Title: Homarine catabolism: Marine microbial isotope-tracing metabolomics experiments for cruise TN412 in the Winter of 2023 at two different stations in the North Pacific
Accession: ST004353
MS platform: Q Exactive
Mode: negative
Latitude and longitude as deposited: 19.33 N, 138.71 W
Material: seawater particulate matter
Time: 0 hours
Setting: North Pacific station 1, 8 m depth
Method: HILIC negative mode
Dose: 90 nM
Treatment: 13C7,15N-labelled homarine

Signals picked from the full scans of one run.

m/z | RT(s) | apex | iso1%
101.023 | 181 | 3.2e4 | -
71.013 | 182 | 4.3e4 | -
152.986 | 182 | 3.9e4 | -
221.155 | 182 | 3.4e4 | -
99.925 | 182 | 3.1e4 | -
379.882 | 182 | 3.1e4 | -
61.017 | 183 | 8.0e4 | -
111.019 | 183 | 4.8e4 | -
123.765 | 183 | 2.6e4 | -
107.035 | 184 | 1.5e5 | -
109.040 | 184 | 1.3e5 | -
82.040 | 184 | 1.2e5 | -
61.036 | 184 | 8.3e4 | -
120.056 | 184 | 5.7e4 | -
105.045 | 184 | 5.5e4 | -
123.055 | 184 | 5.1e4 | -
145.051 | 184 | 4.8e4 | -
130.040 | 184 | 4.2e4 | -
118.040 | 184 | 2.8e4 | -
80.916 | 185 | 3.9e4 | -
212.876 | 185 | 3.8e4 | -
250.036 | 185 | 3.0e4 | -
206.163 | 186 | 3.5e4 | -
123.720 | 186 | 2.5e4 | -
214.081 | 187 | 1.6e5 | -
141.001 | 187 | 8.7e4 | -
238.128 | 187 | 4.4e4 | -
90.970 | 187 | 3.7e4 | -
171.138 | 188 | 4.9e4 | -
144.975 | 189 | 4.6e4 | -
61.004 | 190 | 1.1e5 | -
125.035 | 190 | 8.0e4 | -
273.918 | 190 | 4.7e4 | -
268.925 | 190 | 2.9e4 | -
107.035 | 191 | 1.9e5 | -
93.017 | 191 | 4.0e4 | -
325.185 | 192 | 3.7e4 | -
250.037 | 193 | 4.6e4 | -
157.012 | 193 | 3.6e4 | -
313.910 | 195 | 3.4e4 | -
116.933 | 196 | 5.5e4 | -
134.894 | 196 | 4.7e4 | -
226.959 | 197 | 2.9e4 | -
112.985 | 198 | 4.8e4 | -
283.629 | 199 | 4.1e4 | -
206.163 | 200 | 2.7e4 | -
82.040 | 202 | 1.0e5 | -
239.108 | 202 | 2.4e4 | -
107.035 | 203 | 1.2e5 | -
109.040 | 203 | 1.2e5 | -
91.029 | 204 | 1.3e5 | -
123.766 | 206 | 2.8e4 | -
214.081 | 206 | 1.5e5 | -
71.013 | 208 | 3.9e4 | -
311.169 | 209 | 3.9e4 | -
127.003 | 209 | 3.8e4 | -
148.025 | 209 | 3.7e4 | -
222.970 | 209 | 3.4e4 | -
209.045 | 210 | 6.0e4 | -
184.007 | 211 | 5.4e4 | -
132.056 | 212 | 5.2e4 | -
248.902 | 212 | 2.7e4 | -
61.005 | 214 | 5.7e4 | -
61.011 | 214 | 4.6e4 | -
300.980 | 216 | 5.8e4 | -
61.027 | 217 | 7.5e4 | -
107.035 | 218 | 9.1e4 | -
78.918 | 218 | 3.5e4 | -
114.935 | 219 | 1.1e5 | -
194.906 | 219 | 3.3e4 | -
206.163 | 221 | 3.0e4 | -
61.004 | 222 | 7.0e4 | -
170.996 | 222 | 5.3e4 | -
148.025 | 222 | 3.4e4 | -
272.019 | 223 | 5.6e4 | -
273.918 | 223 | 5.3e4 | -
61.027 | 224 | 7.1e4 | -
265.130 | 224 | 6.7e4 | -
283.630 | 224 | 3.8e4 | -
61.036 | 225 | 9.8e4 | -
101.982 | 228 | 1.5e5 | -
157.086 | 228 | 2.5e4 | -
300.980 | 229 | 3.8e4 | -
171.102 | 229 | 2.9e4 | -
72.992 | 229 | 4.4e4 | -
207.945 | 229 | 3.9e4 | -
93.017 | 229 | 2.6e4 | -
109.040 | 230 | 1.2e5 | -
107.035 | 230 | 7.5e4 | -
91.029 | 230 | 6.1e4 | -
82.040 | 230 | 4.8e4 | -
222.970 | 230 | 4.7e4 | -
117.018 | 232 | 2.4e4 | -
132.056 | 233 | 4.5e4 | -
114.019 | 233 | 3.3e4 | -
196.910 | 234 | 3.0e4 | -
313.910 | 234 | 3.0e4 | -
61.011 | 236 | 5.3e4 | -
148.025 | 236 | 4.2e4 | -
85.999 | 236 | 3.0e4 | -
103.003 | 236 | 2.9e4 | -
163.061 | 236 | 2.0e4 | -
356.997 | 237 | 2.4e4 | -
116.933 | 239 | 5.3e4 | -
61.017 | 240 | 9.0e4 | -
212.132 | 240 | 5.1e4 | -
99.925 | 241 | 2.4e4 | -
400.868 | 241 | 4.1e4 | -
123.767 | 241 | 2.5e4 | -
379.882 | 242 | 2.8e4 | -
114.935 | 243 | 1.0e5 | -
96.959 | 243 | 4.1e4 | -
211.278 | 243 | 3.6e4 | -
227.202 | 243 | 3.2e4 | -
357.062 | 244 | 3.6e4 | -
144.975 | 244 | 3.6e4 | -
226.951 | 244 | 3.2e4 | -
273.918 | 245 | 4.6e4 | -
250.037 | 245 | 4.3e4 | -
148.112 | 245 | 4.1e4 | -
207.945 | 245 | 3.8e4 | -
83.024 | 246 | 2.1e5 | -
109.040 | 246 | 1.1e5 | -
141.001 | 246 | 8.9e4 | -
311.169 | 247 | 3.7e4 | -
313.910 | 247 | 3.1e4 | -
325.185 | 248 | 4.0e4 | -
106.040 | 251 | 1.7e5 | -
61.004 | 251 | 7.2e4 | -
194.906 | 251 | 3.9e4 | -
207.945 | 252 | 3.3e4 | -
71.013 | 253 | 5.3e4 | -
151.039 | 253 | 4.6e4 | -
112.985 | 254 | 4.0e4 | -
136.990 | 254 | 3.9e4 | -
96.959 | 255 | 5.2e4 | -
167.053 | 255 | 2.7e4 | -
249.970 | 256 | 1.8e5 | -
212.133 | 256 | 5.1e4 | -
249.098 | 256 | 4.4e4 | -
283.629 | 256 | 4.1e4 | -
239.107 | 256 | 2.9e4 | -
72.992 | 257 | 4.2e4 | -
137.035 | 258 | 6.7e4 | -
129.055 | 258 | 4.6e4 | -
61.027 | 259 | 7.6e4 | -
238.128 | 259 | 5.2e4 | -
87.008 | 259 | 4.2e4 | -
93.045 | 259 | 4.0e4 | -
212.876 | 259 | 3.8e4 | -
211.278 | 260 | 3.4e4 | -
101.023 | 261 | 4.2e4 | -
114.935 | 263 | 9.0e4 | -
61.115 | 264 | 2.0e5 | -
78.918 | 264 | 2.9e4 | -
300.980 | 265 | 3.8e4 | -
93.017 | 265 | 2.6e4 | -
227.202 | 267 | 2.8e4 | -
207.945 | 267 | 2.6e4 | -
400.868 | 268 | 3.1e4 | -
248.902 | 268 | 2.9e4 | -
61.002 | 272 | 1.3e5 | -
96.008 | 272 | 3.9e4 | -
61.036 | 274 | 1.1e5 | -
199.170 | 274 | 5.5e4 | -
61.017 | 275 | 1.0e5 | -
95.975 | 275 | 5.8e4 | -
144.975 | 275 | 4.4e4 | -
117.018 | 275 | 2.7e4 | -
273.918 | 275 | 2.3e4 | -
210.059 | 275 | 1.5e5 | -
112.998 | 275 | 4.0e4 | -
160.972 | 275 | 3.6e4 | -
184.007 | 276 | 6.4e4 | -
207.945 | 277 | 3.0e4 | -
214.080 | 278 | 1.9e5 | -
212.018 | 278 | 5.7e4 | -
82.960 | 278 | 3.9e4 | -
107.035 | 279 | 6.0e4 | -
82.040 | 279 | 5.4e4 | -
221.154 | 279 | 4.9e4 | -
63.991 | 279 | 3.3e4 | -
61.004 | 280 | 6.8e4 | -
141.001 | 281 | 1.0e5 | -
61.027 | 281 | 7.8e4 | -
157.011 | 281 | 3.9e4 | -
211.278 | 282 | 4.0e4 | -
110.975 | 283 | 9.3e4 | -
61.002 | 284 | 1.5e5 | -
146.024 | 284 | 5.1e4 | -
151.039 | 285 | 3.7e4 | -
222.970 | 285 | 3.4e4 | -
61.004 | 286 | 6.3e4 | -
101.023 | 286 | 5.8e4 | -
63.991 | 287 | 5.2e4 | -
212.131 | 287 | 5.1e4 | -
300.980 | 287 | 4.2e4 | -
84.950 | 288 | 1.0e5 | -
400.868 | 288 | 2.6e4 | -
239.107 | 288 | 2.4e4 | -
